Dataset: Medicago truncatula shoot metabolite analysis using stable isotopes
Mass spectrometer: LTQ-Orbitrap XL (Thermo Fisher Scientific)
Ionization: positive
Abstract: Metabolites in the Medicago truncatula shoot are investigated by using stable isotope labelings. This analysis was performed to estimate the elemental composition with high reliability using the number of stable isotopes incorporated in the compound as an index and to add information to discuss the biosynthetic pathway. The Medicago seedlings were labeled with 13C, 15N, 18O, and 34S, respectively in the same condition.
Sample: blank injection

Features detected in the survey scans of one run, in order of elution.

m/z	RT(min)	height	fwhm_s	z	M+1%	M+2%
701.440	46.68	1.9e4	67	-	-	-
382.248	46.68	1.7e4	21	-	-	-
693.529	46.68	1.5e4	11	-	-	-
318.191	46.68	1.5e4	32	-	-	-
567.279	46.68	1.5e4	18	-	-	-
413.215	46.68	1.1e4	16	-	-	-
758.596	46.71	2.0e4	18	-	-	-
485.200	46.71	1.4e4	21	-	-	-
343.173	46.71	1.4e4	18	-	-	-
571.310	46.71	1.1e4	16	-	-	-
807.560	46.74	1.8e4	25	-	-	-
513.416	46.77	1.7e4	83	-	-	-
758.634	46.77	1.6e4	14	-	-	-
359.168	46.77	1.6e4	18	-	-	-
463.234	46.77	1.6e4	14	-	-	-
411.218	46.77	1.5e4	9	-	-	-
337.274	46.77	1.4e4	27	-	-	-
348.202	46.83	1.7e4	29	-	-	-
395.204	46.83	1.6e4	14	-	-	-
671.547	46.83	1.5e4	16	-	-	-
337.163	46.83	1.3e4	16	-	-	-
400.362	46.86	2.0e4	12	-	-	-
725.438	46.86	1.8e4	89	-	-	-
434.239	46.86	1.5e4	28	-	-	-
113.060	46.86	1.4e4	79	-	-	-
473.215	46.89	3.3e4	12	-	-	-
730.503	46.89	1.8e4	23	-	-	-
583.273	46.89	1.7e4	48	-	-	-
516.251	46.89	1.5e4	16	-	-	-
615.299	46.89	1.3e4	11	-	-	-
386.187	46.89	1.3e4	9	-	-	-
631.273	46.91	4.1e4	11	-	-	-
743.449	46.91	1.2e4	13	-	-	-
626.318	46.95	3.4e4	14	-	-	-
711.497	46.95	1.8e4	162	-	-	-
581.605	46.95	1.4e4	27	-	-	-
401.215	46.97	2.3e4	96	-	-	-
312.326	46.97	2.3e4	47	-	-	-
1061.820	46.97	1.9e4	122	-	-	-
411.163	46.97	1.7e4	39	-	-	-
659.326	46.97	1.6e4	14	-	-	-
503.247	46.97	1.5e4	21	-	-	-
464.250	46.97	1.2e4	21	-	-	-
705.492	47.00	1.5e4	50	-	-	-
641.315	47.00	1.4e4	38	-	-	-
408.259	47.00	1.4e4	13	-	-	-
758.599	47.03	2.0e4	72	-	-	-
414.238	47.03	1.8e4	87	-	-	-
788.621	47.03	1.8e4	21	-	-	-
782.603	47.03	1.8e4	14	-	-	-
337.235	47.03	1.8e4	27	-	-	-
525.268	47.03	1.7e4	23	-	-	-
163.133	47.03	1.5e4	43	-	-	-
369.225	47.03	1.4e4	13	-	-	-
379.173	47.03	1.3e4	30	-	-	-
613.320	47.06	2.2e4	48	-	-	-
525.231	47.06	1.6e4	31	-	-	-
497.273	47.06	1.5e4	18	-	-	-
311.147	47.06	1.5e4	20	-	-	-
600.508	47.09	4.1e4	389	-	-	-
429.229	47.09	3.8e4	286	-	-	-
688.464	47.09	3.0e4	559	-	-	-
823.554	47.09	2.3e4	429	-	-	-
323.147	47.09	1.8e4	36	-	-	-
534.328	47.09	1.2e4	21	-	-	-
745.559	47.12	3.8e4	265	-	-	-
768.566	47.12	3.0e4	189	-	-	-
443.241	47.12	2.0e4	14	-	-	-
473.200	47.12	1.9e4	44	-	-	-
1147.820	47.12	1.9e4	168	-	-	-
238.159	47.12	1.9e4	74	-	-	-
406.244	47.12	1.7e4	16	-	-	-
422.239	47.12	1.6e4	32	-	-	-
702.508	47.12	1.5e4	40	-	-	-
676.456	47.12	1.5e4	40	-	-	-
334.186	47.12	1.4e4	18	-	-	-
404.265	47.12	1.4e4	14	-	-	-
715.475	47.15	2.2e4	257	-	-	-
754.539	47.15	1.7e4	20	-	-	-
615.300	47.15	1.5e4	11	-	-	-
849.513	47.15	1.4e4	14	-	-	-
552.339	47.15	1.4e4	18	-	-	-
620.365	47.18	1.4e4	9	-	-	-
322.186	47.18	1.3e4	20	-	-	-
782.549	47.21	2.9e4	13	-	-	-
719.487	47.21	1.7e4	49	-	-	-
758.277	47.24	2.8e4	202	-	-	-
646.287	47.24	2.6e4	11	-	-	-
685.445	47.24	1.9e4	121	-	-	-
574.492	47.24	1.8e4	34	-	-	-
793.498	47.24	1.6e4	41	-	-	-
773.522	47.24	1.5e4	40	-	-	-
647.290	47.27	1.8e4	7	-	-	-
335.220	47.27	1.8e4	72	-	-	-
730.503	47.27	1.7e4	17	-	-	-
432.260	47.27	1.5e4	19	-	-	-
634.381	47.27	1.3e4	49	-	-	-
651.242	47.30	3.1e4	15	-	-	-
392.314	47.30	2.9e4	13	-	-	-
765.548	47.30	1.6e4	31	-	-	-
